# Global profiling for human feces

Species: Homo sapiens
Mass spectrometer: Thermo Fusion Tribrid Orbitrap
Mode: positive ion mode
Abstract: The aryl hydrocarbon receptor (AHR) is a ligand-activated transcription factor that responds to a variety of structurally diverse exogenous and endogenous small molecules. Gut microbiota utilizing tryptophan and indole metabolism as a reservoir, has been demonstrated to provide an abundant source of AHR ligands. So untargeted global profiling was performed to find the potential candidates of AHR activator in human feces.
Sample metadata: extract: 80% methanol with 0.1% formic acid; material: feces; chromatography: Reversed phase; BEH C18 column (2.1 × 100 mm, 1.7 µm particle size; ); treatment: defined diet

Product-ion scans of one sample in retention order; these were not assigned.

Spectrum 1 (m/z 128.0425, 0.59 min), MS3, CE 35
Ion m/z,abundance
76.8703,17
128.0429,100

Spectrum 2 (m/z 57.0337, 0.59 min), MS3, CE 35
Ion m/z,abundance
51.6283,100
52.1593,76
54.4017,77
54.4602,75

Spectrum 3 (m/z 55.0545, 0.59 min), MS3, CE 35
Ion m/z,abundance
52.1225,100
52.6595,76

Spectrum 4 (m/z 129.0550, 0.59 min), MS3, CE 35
Ion m/z,abundance
50.0758,89
50.2123,89
50.3818,81
53.4121,96
65.6540,83
66.4279,82
74.8533,87
74.8994,89
87.1355,100
91.7287,83
97.0078,99
115.6160,93
116.3931,82
118.7489,84

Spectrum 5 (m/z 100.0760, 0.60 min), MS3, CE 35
Ion m/z,abundance
55.0548,10
56.0498,48
72.0811,5
82.0655,8
85.6494,4
100.0759,100

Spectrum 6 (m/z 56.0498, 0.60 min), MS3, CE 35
Ion m/z,abundance
51.6286,16
56.0498,100

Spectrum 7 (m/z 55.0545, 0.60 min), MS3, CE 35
Ion m/z,abundance
50.4864,100

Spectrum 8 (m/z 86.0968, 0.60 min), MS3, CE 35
Ion m/z,abundance
67.3917,100
68.0476,99
69.4119,84

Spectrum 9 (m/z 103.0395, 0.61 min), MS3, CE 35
Ion m/z,abundance
56.8974,85
60.4577,100

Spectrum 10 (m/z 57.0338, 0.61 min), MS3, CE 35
Ion m/z,abundance
50.3852,89
52.1923,96
53.4718,91
53.8082,92
53.8142,100

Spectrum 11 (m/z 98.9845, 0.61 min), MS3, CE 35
Ion m/z,abundance
61.0968,34
66.1317,36
79.5004,40
90.8438,36
98.9846,100

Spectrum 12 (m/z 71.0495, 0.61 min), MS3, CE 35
Ion m/z,abundance
60.5062,100
63.5385,90

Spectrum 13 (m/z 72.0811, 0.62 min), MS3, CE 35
Ion m/z,abundance
55.0549,20
56.0500,12
57.0577,22
66.3057,5
66.6098,4
70.0656,17
72.0811,100

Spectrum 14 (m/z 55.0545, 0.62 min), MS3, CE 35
Ion m/z,abundance
53.6160,100

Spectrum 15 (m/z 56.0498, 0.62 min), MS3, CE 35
Ion m/z,abundance
51.5024,15
51.9727,14
54.0814,16
54.3080,15
56.0497,100

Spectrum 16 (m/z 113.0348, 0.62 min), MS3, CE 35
Ion m/z,abundance
58.3318,65
63.5365,65
63.5441,66
69.4353,68
72.5777,71
80.6526,70
83.7713,70
84.1640,64
86.2178,64
86.2468,100
89.3195,69
98.1070,67
101.8090,75
107.1767,71

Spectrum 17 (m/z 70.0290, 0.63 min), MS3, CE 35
Ion m/z,abundance
50.3007,27
50.8569,26
51.4690,27
53.5019,33
55.4044,32
56.1144,26
56.1302,28
59.6963,35
59.8090,28
62.1575,32
64.7174,33
66.1247,26
67.7883,35
70.0289,100

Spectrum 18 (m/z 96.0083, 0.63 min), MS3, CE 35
Ion m/z,abundance
59.3264,68
68.0135,90
96.0091,100

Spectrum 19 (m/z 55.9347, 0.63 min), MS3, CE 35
Ion m/z,abundance
55.9346,100

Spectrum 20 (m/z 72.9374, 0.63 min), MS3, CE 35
Ion m/z,abundance
55.9349,43
56.4815,11
59.1556,11
59.4153,14
72.9373,100

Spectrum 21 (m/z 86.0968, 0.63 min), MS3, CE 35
Ion m/z,abundance
51.3060,37
57.7334,35
59.9421,38
86.0969,100

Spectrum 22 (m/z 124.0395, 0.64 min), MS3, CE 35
Ion m/z,abundance
53.0390,6
78.0338,35
80.0498,54
96.0448,16
121.7870,4
124.0396,100

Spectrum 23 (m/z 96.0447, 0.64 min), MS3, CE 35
Ion m/z,abundance
60.6267,3
61.2580,3
68.0499,9
78.0342,19
90.5585,3
96.0445,100

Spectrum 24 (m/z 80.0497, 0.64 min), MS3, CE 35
Ion m/z,abundance
53.0390,18
62.5506,2
80.0497,100

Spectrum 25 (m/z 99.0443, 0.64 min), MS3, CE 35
Ion m/z,abundance
54.8334,100
66.4876,68
92.5368,81
94.0203,81

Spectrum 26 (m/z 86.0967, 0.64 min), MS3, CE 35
Ion m/z,abundance
81.3616,18
86.0965,100

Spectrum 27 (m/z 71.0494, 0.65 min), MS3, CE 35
Ion m/z,abundance
51.6400,77
51.6776,91
51.9730,84
52.3387,93
53.2208,84
55.7230,84
56.6517,93
59.7870,78
60.1258,83
60.2021,77
60.9220,83
61.4572,100
66.5231,95
68.6345,91

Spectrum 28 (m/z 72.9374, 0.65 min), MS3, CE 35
Ion m/z,abundance
55.9346,46
72.9374,100

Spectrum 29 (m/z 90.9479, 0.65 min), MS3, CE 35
Ion m/z,abundance
53.6345,26
55.5629,28
58.2428,26
60.2905,27
64.4303,27
67.5434,31
69.7639,27
72.4909,27
72.9377,100
73.8112,29
73.8379,26
75.6284,30
85.5466,27
87.5432,32

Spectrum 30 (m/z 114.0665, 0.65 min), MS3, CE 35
Ion m/z,abundance
58.3821,90
59.1296,84
70.3881,91
91.0187,100

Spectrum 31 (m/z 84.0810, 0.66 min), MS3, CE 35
Ion m/z,abundance
51.8026,2
55.0544,5
56.0497,42
82.0654,7
84.0809,100

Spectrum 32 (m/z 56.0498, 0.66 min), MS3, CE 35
Ion m/z,abundance
50.4012,85
52.4160,100

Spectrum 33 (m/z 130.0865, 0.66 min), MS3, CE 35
Ion m/z,abundance
56.0702,76
65.4288,100

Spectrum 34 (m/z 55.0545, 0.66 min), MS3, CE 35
Ion m/z,abundance
50.3416,100
53.0488,91
53.2929,93

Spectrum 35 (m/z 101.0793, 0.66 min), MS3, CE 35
Ion m/z,abundance
57.3539,84
63.8164,71
101.0795,100

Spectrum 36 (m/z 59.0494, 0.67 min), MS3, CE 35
Ion m/z,abundance
50.0419,92
50.1583,96
52.8337,92
56.1207,100
56.9336,87
56.9398,98

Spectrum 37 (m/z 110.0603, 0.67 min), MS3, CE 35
Ion m/z,abundance
52.2556,26
85.4630,35
110.0605,100

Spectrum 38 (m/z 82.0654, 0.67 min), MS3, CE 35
Ion m/z,abundance
56.8044,54
66.5041,62
74.0649,49
82.0654,100

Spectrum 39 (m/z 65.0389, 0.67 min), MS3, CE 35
Ion m/z,abundance
51.9039,89
52.3075,86
53.7918,93
57.6186,90
57.8552,83
61.6766,90
61.8795,78
61.9047,100
62.3578,85

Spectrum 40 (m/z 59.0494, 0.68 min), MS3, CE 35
Ion m/z,abundance
51.2610,83
52.8692,79
52.8752,92
54.3171,90
55.7917,100

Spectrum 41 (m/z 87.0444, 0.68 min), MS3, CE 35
Ion m/z,abundance
50.8044,70
51.3148,71
51.4471,84
54.5368,92
54.7881,69
56.3039,72
59.0922,80
64.5900,79
69.9799,74
71.6037,77
74.4657,73
74.8082,83
80.0837,100
84.3780,74

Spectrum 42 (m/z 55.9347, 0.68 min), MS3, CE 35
Ion m/z,abundance
55.9348,100

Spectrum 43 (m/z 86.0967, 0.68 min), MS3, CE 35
Ion m/z,abundance
74.1624,61
86.0978,100

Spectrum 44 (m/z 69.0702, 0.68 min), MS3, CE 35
Ion m/z,abundance
51.1848,95
52.2405,84
52.7201,98
54.4183,71
55.5839,85
57.5964,100
58.1045,79
58.6244,81
62.1466,81
64.8303,83
66.4161,95
67.1163,83

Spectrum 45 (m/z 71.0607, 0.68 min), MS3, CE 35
Ion m/z,abundance
55.0293,39
56.0374,54
64.3255,12
71.0605,100

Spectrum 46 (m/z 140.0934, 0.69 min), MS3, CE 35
Ion m/z,abundance
53.3203,25
70.0400,35
71.0606,100
75.4769,27
93.7625,30
95.7014,30
140.0941,92

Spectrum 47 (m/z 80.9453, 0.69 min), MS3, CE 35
Ion m/z,abundance
54.0342,21
63.9428,93
80.9452,100

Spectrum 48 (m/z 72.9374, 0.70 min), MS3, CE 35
Ion m/z,abundance
55.9350,26
72.9374,100

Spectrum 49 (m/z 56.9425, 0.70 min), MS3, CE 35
Ion m/z,abundance
55.9346,100
56.9425,68

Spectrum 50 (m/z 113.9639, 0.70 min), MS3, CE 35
Ion m/z,abundance
69.5754,15
72.9372,100

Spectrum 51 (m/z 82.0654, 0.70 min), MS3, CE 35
Ion m/z,abundance
54.3535,29
55.0547,100
60.8124,34
82.0652,72

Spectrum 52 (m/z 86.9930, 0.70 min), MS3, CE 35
Ion m/z,abundance
51.0423,8
55.7864,7
68.9824,100
86.9933,11

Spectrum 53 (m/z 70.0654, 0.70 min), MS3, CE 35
Ion m/z,abundance
57.3735,7
61.9422,6
70.0656,100

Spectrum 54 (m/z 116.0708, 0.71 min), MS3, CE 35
Ion m/z,abundance
58.1225,86
72.1340,83
83.7543,100

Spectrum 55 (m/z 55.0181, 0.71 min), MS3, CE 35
Ion m/z,abundance
50.0837,87
52.2309,100
53.4614,100

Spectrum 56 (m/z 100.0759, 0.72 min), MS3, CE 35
Ion m/z,abundance
55.0546,10
56.0498,44
63.2253,4
72.0817,4
82.0655,8
90.8845,4
100.0758,100

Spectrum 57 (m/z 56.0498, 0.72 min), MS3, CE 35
Ion m/z,abundance
56.0498,100

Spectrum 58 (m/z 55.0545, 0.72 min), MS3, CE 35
Ion m/z,abundance
50.4869,100
50.9784,83
51.5297,82
52.3441,77

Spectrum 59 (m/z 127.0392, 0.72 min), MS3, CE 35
Ion m/z,abundance
53.0388,11
55.0180,3
67.2059,2
81.0335,3
109.0280,11
117.8726,2
127.0391,100

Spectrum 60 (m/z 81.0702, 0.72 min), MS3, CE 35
Ion m/z,abundance
52.8898,15
53.0387,100
79.0547,83
81.0702,60

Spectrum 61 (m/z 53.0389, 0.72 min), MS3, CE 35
Ion m/z,abundance
51.0233,100
53.0388,55

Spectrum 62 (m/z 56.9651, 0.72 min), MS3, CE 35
Ion m/z,abundance
50.0102,10
56.9651,100

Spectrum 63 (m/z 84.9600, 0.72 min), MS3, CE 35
Ion m/z,abundance
51.2703,23
56.9652,100
67.4352,25

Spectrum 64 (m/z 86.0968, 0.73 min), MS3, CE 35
Ion m/z,abundance
51.6910,100

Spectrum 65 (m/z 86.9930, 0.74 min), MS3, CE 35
Ion m/z,abundance
66.9265,9
68.9825,100
86.9932,11

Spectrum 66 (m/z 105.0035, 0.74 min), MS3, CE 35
Ion m/z,abundance
51.9847,46
63.9483,41
68.9824,100

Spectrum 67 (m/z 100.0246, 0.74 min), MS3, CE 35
Ion m/z,abundance
81.5776,100
81.8860,98

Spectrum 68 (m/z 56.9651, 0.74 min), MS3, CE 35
Ion m/z,abundance
51.6000,2
52.8659,2
52.9536,2
53.6038,2
56.9651,100

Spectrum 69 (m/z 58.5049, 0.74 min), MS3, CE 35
Ion m/z,abundance
50.0588,33
52.7928,33
54.5690,34
54.6230,29
56.1268,33
56.9651,100

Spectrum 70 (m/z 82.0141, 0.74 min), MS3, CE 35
Ion m/z,abundance
77.0746,98
77.0862,100

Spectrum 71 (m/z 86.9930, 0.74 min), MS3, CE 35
Ion m/z,abundance
68.9824,100
86.9930,16

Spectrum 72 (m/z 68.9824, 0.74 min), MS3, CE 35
Ion m/z,abundance
64.6857,4
65.9711,5
68.9824,100

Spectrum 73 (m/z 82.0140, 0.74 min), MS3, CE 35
Ion m/z,abundance
55.0544,80
58.9980,100
82.0139,95

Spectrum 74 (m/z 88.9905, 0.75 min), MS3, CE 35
Ion m/z,abundance
70.9799,100
88.9908,16

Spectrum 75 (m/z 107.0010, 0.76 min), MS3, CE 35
Ion m/z,abundance
52.0551,9
53.5528,11
70.9799,100
76.7153,10
87.7542,13
88.9905,24

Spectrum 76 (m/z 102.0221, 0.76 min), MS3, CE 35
Ion m/z,abundance
55.1807,98
100.1734,100

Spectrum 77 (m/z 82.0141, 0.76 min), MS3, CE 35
Ion m/z,abundance
58.9981,100
61.2024,41
82.0138,93

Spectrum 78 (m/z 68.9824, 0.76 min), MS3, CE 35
Ion m/z,abundance
50.0518,3
50.6650,3
50.9951,3
55.1687,3
55.6890,4
56.1264,4
57.9805,4
58.0853,3
64.2524,3
65.4461,4
67.0432,4
68.9824,100

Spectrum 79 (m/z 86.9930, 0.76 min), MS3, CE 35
Ion m/z,abundance
55.6208,1
68.9824,100
86.9928,15

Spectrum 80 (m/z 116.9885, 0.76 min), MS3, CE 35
Ion m/z,abundance
52.2158,3
68.1517,3
80.9677,8
98.9779,86
116.9885,100

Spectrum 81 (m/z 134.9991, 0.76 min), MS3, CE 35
Ion m/z,abundance
56.2876,6
63.4862,5
70.7597,5
85.9501,7
98.9778,71
111.4115,6
116.9888,100
134.9990,48

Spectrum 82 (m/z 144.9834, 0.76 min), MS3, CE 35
Ion m/z,abundance
56.6427,5
57.3351,5
59.3441,4
63.7050,4
80.9670,6
82.9846,4
86.4914,5
96.4505,5
98.9780,92
99.7845,5
116.9884,100
126.9730,16
134.9986,41
144.9833,32

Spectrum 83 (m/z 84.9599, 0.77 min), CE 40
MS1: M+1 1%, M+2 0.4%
Ion m/z,abundance
56.9651,100
84.9600,27

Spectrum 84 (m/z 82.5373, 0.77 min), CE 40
Ion m/z,abundance
53.0188,5
56.9651,13
58.9612,1
58.9981,93
62.0241,88
67.0219,2
69.0319,1
70.9981,3
71.0294,100
77.0088,4
78.0371,1

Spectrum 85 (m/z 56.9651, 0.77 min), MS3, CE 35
Ion m/z,abundance
52.9943,1
56.9650,100

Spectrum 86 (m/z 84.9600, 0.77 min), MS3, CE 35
Ion m/z,abundance
56.9652,100
68.5324,25
84.9596,33

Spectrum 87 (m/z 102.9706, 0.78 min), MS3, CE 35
Ion m/z,abundance
52.9684,89
65.8724,88
66.7998,100
87.6938,90

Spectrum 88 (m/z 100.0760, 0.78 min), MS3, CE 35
Ion m/z,abundance
55.0547,10
56.0496,48
72.9290,5
82.0655,11
100.0759,100

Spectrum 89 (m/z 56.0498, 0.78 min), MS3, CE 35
Ion m/z,abundance
50.0512,15
50.5275,15
50.8558,14
53.2121,15
56.0499,100

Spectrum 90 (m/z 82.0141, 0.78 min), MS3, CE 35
Ion m/z,abundance
52.8105,20
53.1319,21
53.3868,22
55.0547,100
55.5948,26
56.6265,20
60.1675,21
60.8465,20
70.5929,20
75.7899,22
78.8919,23
79.0610,22
79.5611,21
79.8927,22

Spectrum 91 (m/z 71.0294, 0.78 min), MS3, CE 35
Ion m/z,abundance
54.6064,76
54.9151,71
57.2974,86
61.2871,83
61.3110,100
63.5568,76
63.8351,74
68.5117,74
